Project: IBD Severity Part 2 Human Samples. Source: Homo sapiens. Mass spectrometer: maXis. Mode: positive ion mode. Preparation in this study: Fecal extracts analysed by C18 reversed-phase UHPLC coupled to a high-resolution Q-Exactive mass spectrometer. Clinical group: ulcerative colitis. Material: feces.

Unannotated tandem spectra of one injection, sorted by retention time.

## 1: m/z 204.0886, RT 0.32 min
[67.0540, 4]
[68.0493, 43]
[69.0531, 4]
[80.0500, 5]
[82.0649, 13]
[84.0438, 100]
[84.0798, 5]
[85.0472, 4]
[94.0642, 20]
[96.0432, 11]
[112.0746, 17]
[114.0544, 29]
[130.0491, 5]
[140.0682, 10]
[142.0484, 7]
[186.0748, 4]

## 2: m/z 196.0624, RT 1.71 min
[65.0384, 2]
[80.0491, 87]
[81.0340, 2]
[81.0522, 4]
[92.0480, 3]
[108.0440, 100]
[109.0273, 2]
[109.0470, 5]
[110.0588, 4]
[122.0609, 1]
[136.0386, 34]
[137.0426, 1]
[150.0561, 1]
[178.0493, 4]

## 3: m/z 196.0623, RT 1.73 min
[65.0376, 2]
[80.0493, 94]
[81.0336, 5]
[81.0510, 3]
[92.0493, 5]
[93.0330, 2]
[108.0437, 100]
[109.0284, 2]
[109.0479, 5]
[110.0596, 5]
[122.0610, 1]
[136.0387, 37]
[137.0421, 1]
[150.0563, 1]
[178.0503, 7]

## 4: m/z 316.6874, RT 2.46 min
[69.0342, 10]
[70.0642, 16]
[72.0797, 24]
[84.0777, 6]
[86.1012, 5]
[102.0902, 6]
[112.0877, 13]
[113.0713, 7]
[114.0910, 9]
[116.0698, 47]
[117.0724, 7]
[125.0453, 6]
[127.0379, 8]
[129.0996, 6]
[137.0796, 5]
[150.0920, 24]
[154.0880, 7]
[157.1107, 11]
[169.1345, 8]
[173.1298, 8]
[180.1028, 24]
[185.0999, 7]
[196.1462, 7]
[197.1271, 8]
[198.1125, 10]
[211.1600, 7]
[216.1228, 11]
[224.1321, 5]
[226.1357, 12]
[227.1443, 5]
[228.1816, 9]
[239.1505, 100]
[240.1550, 22]
[240.1875, 6]
[256.1783, 22]
[268.2045, 6]

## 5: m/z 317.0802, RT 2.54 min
[70.0663, 10]
[72.0813, 4]
[84.0785, 8]
[108.0444, 11]
[109.0279, 4]
[112.0826, 6]
[113.0716, 6]
[114.0643, 7]
[114.0922, 3]
[115.0890, 3]
[116.0698, 12]
[132.0807, 4]
[136.0388, 24]
[137.0918, 4]
[146.0225, 6]
[150.0904, 7]
[162.0956, 3]
[180.1012, 5]
[182.0598, 4]
[183.1561, 4]
[185.0997, 5]
[188.9208, 4]
[211.1604, 3]
[214.1496, 3]
[236.9542, 3]
[239.1493, 34]
[241.1620, 5]
[270.1208, 3]
[281.0553, 66]
[282.0582, 6]
[292.1575, 3]
[299.0666, 100]
[300.0649, 14]
[317.0791, 16]

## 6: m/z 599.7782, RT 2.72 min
[86.0589, 13]
[143.0838, 9]
[171.0746, 10]
[270.1469, 7]
[272.1250, 6]
[284.1124, 8]
[300.1170, 24]
[379.1540, 7]
[391.1222, 5]
[399.1845, 19]
[413.1908, 6]
[440.2198, 8]
[454.2169, 6]
[455.2023, 7]
[456.2094, 6]
[465.5012, 6]
[468.1995, 6]
[476.2072, 6]
[497.7321, 6]
[522.9484, 6]
[596.2635, 8]
[599.7701, 100]

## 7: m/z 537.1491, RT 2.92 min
[187.0028, 11]
[191.0687, 9]
[205.0170, 56]
[206.0201, 8]
[223.0274, 100]
[224.0274, 15]
[225.0224, 5]
[241.0378, 68]
[259.0482, 15]
[274.1376, 4]
[315.1767, 5]
[362.1836, 4]
[371.0839, 29]
[372.0870, 8]
[389.0956, 28]
[390.0956, 5]
[427.0358, 11]
[443.1060, 4]
[485.2278, 5]

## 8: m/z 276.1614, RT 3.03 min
[84.9584, 9]
[91.0526, 7]
[103.0544, 6]
[105.0707, 6]
[115.0542, 8]
[116.9291, 8]
[119.0882, 6]
[120.0808, 100]
[131.1268, 7]
[157.1081, 14]
[182.0642, 6]
[189.0522, 10]
[237.0923, 6]
[247.0714, 7]
[263.0703, 11]
[265.0843, 31]
[274.1497, 5]

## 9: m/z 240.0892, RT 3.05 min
[79.0413, 19]
[80.0459, 5]
[95.0349, 4]
[106.0645, 64]
[107.0355, 30]
[107.0697, 6]
[120.0194, 5]
[134.0590, 73]
[135.0308, 85]
[135.0619, 7]
[136.0352, 11]
[153.0407, 25]
[154.0457, 5]
[162.0535, 100]
[163.0586, 5]
[180.0636, 16]

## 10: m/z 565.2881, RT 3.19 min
[70.0652, 4]
[230.1180, 3]
[244.0958, 2]
[253.0690, 3]
[280.1960, 3]
[312.1376, 2]
[349.0913, 3]
[382.1129, 6]
[385.0042, 3]
[438.2241, 2]
[441.2602, 3]
[464.1696, 3]
[565.2836, 100]

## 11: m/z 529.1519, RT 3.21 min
[86.0958, 5]
[103.0387, 3]
[110.0670, 5]
[120.0785, 4]
[124.0720, 4]
[141.0887, 3]
[160.0405, 3]
[186.0536, 4]
[206.0799, 6]
[210.0581, 4]
[247.0712, 3]
[285.0567, 4]
[291.0783, 3]
[299.1040, 4]
[340.0851, 3]
[345.0883, 49]
[346.0898, 7]
[359.1009, 6]
[363.0987, 100]
[364.1019, 23]
[365.0970, 7]
[381.1063, 65]
[382.1061, 5]
[383.1113, 5]
[387.1401, 3]
[404.0990, 3]
[439.1097, 3]
[465.1222, 4]
[493.1259, 36]
[494.1228, 8]
[511.1338, 77]
[512.1393, 23]
[526.2922, 17]
[527.2375, 4]
[527.2962, 5]
[529.1447, 65]

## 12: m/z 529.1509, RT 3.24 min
[120.0784, 6]
[129.1008, 6]
[169.0951, 6]
[178.0510, 5]
[187.1067, 12]
[209.0979, 8]
[210.1025, 5]
[228.0632, 9]
[229.1519, 8]
[238.1225, 6]
[254.0817, 5]
[308.1084, 5]
[321.1632, 7]
[332.1136, 6]
[340.0808, 11]
[345.0874, 49]
[346.0918, 15]
[347.0689, 7]
[363.0979, 100]
[364.1006, 22]
[381.1071, 56]
[382.1219, 8]
[383.0924, 7]
[383.1780, 5]
[386.1372, 8]
[403.0996, 6]
[411.1253, 5]
[421.0980, 6]
[439.1115, 6]
[493.1267, 36]
[494.1342, 13]
[511.1343, 78]
[512.1404, 22]
[526.2912, 26]
[527.2951, 10]
[529.1440, 71]

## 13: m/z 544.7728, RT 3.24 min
[72.0789, 7]
[129.0974, 6]
[229.1531, 5]
[298.1387, 5]
[313.1503, 4]
[389.0576, 5]
[509.1227, 5]
[525.1125, 6]
[528.1411, 7]
[529.1188, 4]
[535.7598, 100]
[536.2646, 52]
[536.7642, 20]
[537.2601, 10]
[542.1498, 4]
[542.1916, 4]
[543.1193, 4]
[543.2135, 5]

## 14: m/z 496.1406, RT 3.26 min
[106.0643, 5]
[120.0799, 4]
[121.0796, 2]
[129.1012, 5]
[134.0215, 2]
[136.0396, 6]
[152.0793, 2]
[162.0541, 56]
[162.1164, 2]
[163.0584, 5]
[180.0650, 100]
[181.0666, 9]
[182.0643, 2]
[268.0489, 3]
[281.0560, 21]
[282.0592, 5]
[299.0667, 69]
[300.0667, 10]
[307.0724, 2]
[317.0783, 30]
[318.0848, 4]
[325.0826, 3]
[345.0931, 2]
[353.1743, 2]
[409.1947, 3]
[434.1580, 2]
[477.1232, 2]

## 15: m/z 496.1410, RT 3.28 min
[86.0962, 2]
[106.0639, 2]
[108.0437, 2]
[116.0692, 2]
[120.0814, 5]
[129.1035, 5]
[134.0579, 5]
[136.0391, 5]
[146.0561, 2]
[162.0545, 57]
[163.0552, 5]
[178.0493, 4]
[180.0648, 100]
[181.0659, 8]
[182.0669, 2]
[188.0733, 2]
[204.9509, 2]
[281.0562, 18]
[282.0660, 4]
[299.0659, 58]
[300.0719, 9]
[311.1011, 2]
[317.0781, 27]
[318.0807, 9]
[343.0948, 2]
[343.9614, 2]
[345.0887, 2]
[361.9375, 2]
[363.0941, 2]
[481.1206, 1]

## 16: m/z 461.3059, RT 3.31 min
[70.0650, 6]
[84.0804, 100]
[86.0986, 10]
[124.0737, 6]
[138.0914, 22]
[140.0696, 9]
[180.1035, 4]
[187.0621, 4]
[213.0617, 5]
[250.9463, 4]
[251.1911, 5]
[271.0773, 5]
[286.0671, 8]
[297.1568, 4]
[299.1011, 25]
[300.1052, 15]
[303.0998, 12]
[317.1133, 22]
[332.2234, 49]
[333.2233, 6]
[346.2421, 12]
[382.2850, 7]
[397.2845, 20]
[398.2860, 9]
[399.2951, 6]
[415.2948, 56]
[416.2993, 11]
[417.2120, 4]
[417.2868, 5]
[443.2885, 14]
[461.3020, 81]

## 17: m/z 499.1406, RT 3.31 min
[106.0644, 8]
[110.0709, 14]
[129.1032, 12]
[162.0535, 62]
[163.0572, 13]
[178.0511, 7]
[180.0643, 100]
[181.0667, 21]
[242.1017, 6]
[258.0724, 6]
[268.0597, 7]
[281.0533, 24]
[293.0998, 6]
[299.0645, 35]
[300.0638, 8]
[317.0822, 32]
[325.0720, 6]
[345.0901, 46]
[346.0968, 13]
[349.1364, 6]
[363.0964, 74]
[364.1022, 23]
[365.0870, 8]
[380.1092, 6]
[381.1065, 41]
[383.1142, 8]
[391.0940, 10]
[403.0934, 8]
[421.1053, 22]
[439.1082, 6]
[463.1105, 12]
[464.1106, 9]
[481.1233, 50]
[482.1302, 12]
[483.1256, 6]
[499.1362, 37]

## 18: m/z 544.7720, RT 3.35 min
[80.9459, 2]
[86.0964, 3]
[103.0376, 3]
[116.0703, 2]
[254.0723, 2]
[371.1150, 2]
[390.0772, 2]
[402.1384, 2]
[425.0021, 2]
[425.0949, 2]
[427.0103, 2]
[430.3274, 2]
[461.1031, 4]
[483.1620, 2]
[491.1056, 4]
[493.4961, 2]
[509.1163, 5]
[525.1057, 2]
[527.1278, 3]
[535.7618, 100]
[536.1558, 2]
[536.2618, 65]
[536.7626, 21]
[537.2670, 7]
[542.1606, 3]
[542.8151, 2]
[543.1443, 2]
[543.1987, 2]

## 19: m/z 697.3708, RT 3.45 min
[70.0676, 2]
[86.0970, 2]
[203.1065, 1]
[354.1192, 2]
[386.2256, 1]
[502.7664, 1]
[507.6129, 1]
[534.2747, 2]
[622.0413, 1]
[697.3614, 100]

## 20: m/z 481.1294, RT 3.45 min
[166.0896, 6]
[224.0845, 5]
[371.2222, 6]
[376.0613, 6]
[427.0938, 100]
[428.0936, 37]
[445.1030, 78]
[446.1032, 35]
[447.1077, 15]
[450.0234, 5]
[463.0323, 6]
[463.1179, 67]
[464.1131, 21]
[478.1569, 6]
[481.1252, 17]

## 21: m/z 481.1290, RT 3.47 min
[70.0652, 3]
[84.0826, 3]
[93.0450, 3]
[159.0927, 4]
[180.0995, 3]
[189.9847, 2]
[232.9344, 3]
[268.0959, 2]
[342.0960, 2]
[353.0514, 3]
[383.0970, 3]
[399.1048, 2]
[413.0993, 2]
[427.0920, 100]
[428.0939, 24]
[429.0995, 3]
[437.1516, 2]
[445.1011, 61]
[446.1078, 22]
[447.1020, 7]
[462.1249, 3]
[463.1130, 33]
[464.1178, 11]
[465.1180, 4]
[478.3095, 2]
[481.1236, 15]

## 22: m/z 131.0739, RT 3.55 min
[77.0387, 98]
[95.0500, 20]
[103.0532, 100]
[128.0507, 37]
[129.0471, 12]

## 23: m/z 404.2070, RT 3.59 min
[84.0831, 57]
[86.0980, 50]
[128.1071, 72]
[173.1311, 65]
[180.1035, 70]
[215.1395, 57]
[229.1314, 57]
[332.0640, 97]
[342.0374, 77]
[355.1663, 77]
[391.1852, 54]
[401.6956, 100]

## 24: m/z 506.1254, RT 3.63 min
[69.0323, 4]
[84.0457, 8]
[160.0356, 4]
[180.1036, 8]
[181.0527, 4]
[201.1219, 4]
[261.1312, 4]
[325.1163, 4]
[328.0678, 4]
[416.1355, 4]
[429.6597, 4]
[448.6929, 4]
[452.0892, 54]
[453.0909, 15]
[454.0869, 5]
[470.0469, 4]
[470.0981, 100]
[471.0977, 30]
[475.1084, 4]
[488.1072, 72]
[489.1132, 23]
[490.1160, 4]
[491.1182, 3]

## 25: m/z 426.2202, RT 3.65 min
[98.0969, 55]
[189.0482, 79]
[273.0832, 77]
[304.1664, 67]
[338.8125, 57]
[349.1296, 64]
[417.6991, 53]
[423.1974, 60]
[423.7074, 100]
[424.1320, 61]

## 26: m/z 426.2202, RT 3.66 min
[129.1002, 7]
[168.0969, 6]
[173.0810, 6]
[180.0992, 8]
[220.9285, 5]
[226.1522, 5]
[281.0285, 6]
[323.0765, 8]
[325.0319, 5]
[381.1600, 5]
[383.1745, 5]
[423.7104, 8]
[424.1393, 5]
[424.1869, 5]
[426.2149, 100]

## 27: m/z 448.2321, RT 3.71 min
[86.0969, 8]
[208.0983, 4]
[218.0838, 5]
[239.1761, 5]
[278.0577, 5]
[285.1870, 8]
[304.0706, 4]
[321.1071, 7]
[323.1276, 11]
[323.2912, 4]
[325.1483, 5]
[329.1497, 4]
[330.1191, 4]
[341.1436, 28]
[342.1490, 5]
[343.1582, 15]
[359.1528, 44]
[360.1611, 7]
[361.1687, 10]
[362.1746, 5]
[369.1381, 9]
[377.1615, 24]
[378.1670, 5]
[379.1650, 6]
[387.1504, 13]
[405.1613, 20]
[412.0845, 4]
[423.1660, 21]
[424.2090, 12]
[425.2100, 6]
[430.1118, 5]
[441.1795, 18]
[443.1807, 4]
[445.2205, 8]
[446.1823, 6]
[448.2289, 100]

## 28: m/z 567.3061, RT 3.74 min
[177.1091, 6]
[248.0529, 4]
[264.0861, 5]
[303.1670, 11]
[413.0917, 7]
[433.1362, 4]
[466.7694, 4]
[477.0585, 5]
[548.1282, 7]
[554.1874, 4]
[564.1113, 7]
[564.2886, 14]
[564.7944, 7]
[565.1778, 6]
[565.2919, 10]
[567.3000, 100]

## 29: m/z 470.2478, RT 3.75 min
[141.0587, 4]
[182.0932, 5]
[202.0902, 4]
[271.0974, 3]
[347.1740, 9]
[420.1536, 4]
[467.2237, 8]
[468.3228, 4]
[470.2411, 100]

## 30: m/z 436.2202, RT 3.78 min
[84.9583, 7]
[105.0685, 6]
[107.0809, 7]
[109.1020, 10]
[117.0685, 11]
[119.0852, 7]
[121.0618, 8]
[131.0472, 28]
[132.0538, 7]
[133.0623, 9]
[133.0974, 7]
[135.0799, 10]
[136.0847, 9]
[145.0634, 23]
[145.1029, 11]
[147.0810, 24]
[147.1146, 6]
[155.0841, 7]
[157.0638, 14]
[161.0941, 7]
[180.1030, 7]
[197.0972, 8]
[203.1434, 12]
[237.1228, 8]
[239.1407, 11]
[246.1019, 7]
[251.1422, 9]
[251.1789, 7]
[269.1906, 12]
[270.1987, 7]
[279.1753, 56]
[280.1819, 13]
[297.1844, 100]
[298.1920, 24]
[315.1927, 13]
[316.1923, 7]

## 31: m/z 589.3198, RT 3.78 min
[116.0662, 5]
[180.1010, 3]
[217.1104, 3]
[303.1822, 5]
[472.0710, 3]
[491.1105, 3]
[548.3548, 3]
[578.8099, 4]
[586.3027, 17]
[586.8087, 7]
[587.2814, 5]
[587.3322, 3]
[589.3151, 100]

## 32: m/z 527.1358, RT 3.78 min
[120.0789, 4]
[124.0750, 12]
[135.0267, 4]
[164.0316, 4]
[180.1012, 100]
[181.1069, 8]
[209.0378, 26]
[210.0460, 5]
[227.0472, 50]
[228.0501, 5]
[303.1683, 23]
[346.0594, 3]
[355.0833, 3]
[359.0703, 4]
[369.1471, 3]
[378.0873, 3]
[384.0774, 4]
[391.0562, 3]
[413.0767, 4]
[445.1066, 4]
[474.1029, 4]
[483.1034, 3]
[509.1302, 5]
[510.1183, 4]
[525.2297, 3]

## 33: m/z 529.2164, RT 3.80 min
[124.0758, 13]
[129.1016, 6]
[148.0401, 4]
[180.1010, 100]
[181.1044, 10]
[188.0762, 3]
[209.0397, 34]
[217.1270, 4]
[227.0483, 62]
[228.0537, 18]
[229.0543, 4]
[250.0724, 6]
[303.1691, 32]
[304.1712, 9]
[323.1625, 3]
[337.0746, 4]
[359.0646, 4]
[363.0956, 4]
[377.0735, 4]
[381.1344, 3]
[395.0825, 5]
[430.0032, 4]
[445.1011, 5]
[455.0854, 4]
[463.1046, 6]
[471.5303, 4]
[494.1481, 4]
[510.1158, 7]

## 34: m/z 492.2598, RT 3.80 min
[116.0713, 6]
[262.0522, 5]
[288.9191, 4]
[355.1542, 4]
[379.0460, 4]
[426.1057, 4]
[457.2063, 6]
[471.1385, 4]
[489.1440, 6]
[489.2503, 4]
[492.2549, 100]

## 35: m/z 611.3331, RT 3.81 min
[89.0588, 6]
[133.0875, 5]
[153.0425, 4]
[454.2531, 3]
[533.7111, 3]
[608.3163, 9]
[608.8164, 11]
[609.2131, 3]
[609.3228, 3]
[611.3242, 100]

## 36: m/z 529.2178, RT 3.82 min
[120.0797, 4]
[124.0754, 14]
[130.0646, 3]
[137.0214, 3]
[179.0969, 3]
[180.1019, 100]
[181.1061, 8]
[209.0381, 23]
[210.0450, 3]
[214.0495, 3]
[227.0479, 79]
[228.0508, 10]
[229.0463, 4]
[235.1135, 3]
[285.1122, 2]
[290.9373, 3]
[303.1707, 16]
[304.1713, 7]
[347.0663, 2]
[382.1852, 2]
[399.0898, 2]
[400.1106, 3]
[427.0887, 5]
[463.1191, 3]
[491.1079, 2]
[509.1293, 5]
[511.2578, 2]
[512.2166, 2]
[527.2279, 3]

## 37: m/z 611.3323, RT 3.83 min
[133.0865, 4]
[180.1003, 4]
[303.1772, 4]
[332.0716, 3]
[411.0945, 4]
[415.0574, 4]
[438.1391, 4]
[478.2505, 6]
[608.2242, 6]
[608.3168, 20]
[608.8173, 11]
[609.1670, 4]
[609.3140, 6]
[611.3244, 100]

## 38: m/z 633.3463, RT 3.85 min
[89.0571, 2]
[133.0842, 4]
[177.1115, 2]
[180.1004, 2]
[184.1011, 2]
[226.9542, 2]
[286.1437, 2]
[303.1786, 3]
[305.1583, 2]
[349.1806, 2]
[421.1003, 2]
[481.1164, 2]
[494.0991, 2]
[506.1500, 2]
[574.1537, 7]
[576.5831, 2]
[596.8387, 2]
[622.3358, 2]
[630.3280, 13]
[630.8362, 9]
[631.2832, 3]
[631.3243, 5]
[631.8181, 2]
[633.3369, 100]

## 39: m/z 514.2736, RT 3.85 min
[99.9879, 8]
[314.0880, 5]
[445.7684, 5]
[512.7324, 5]
[514.2661, 100]

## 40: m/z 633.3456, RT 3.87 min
[89.0584, 3]
[133.0847, 6]
[166.0488, 3]
[177.1032, 3]
[180.1018, 3]
[304.1749, 4]
[337.1056, 3]
[396.9572, 2]
[450.0900, 3]
[463.1139, 3]
[481.1222, 4]
[482.1266, 3]
[500.6083, 2]
[503.1861, 2]
[504.1216, 3]
[537.0340, 2]
[547.1859, 2]
[557.1409, 3]
[574.1531, 3]
[589.2053, 3]
[630.3256, 11]
[630.8300, 8]
[631.3349, 3]
[633.3376, 100]
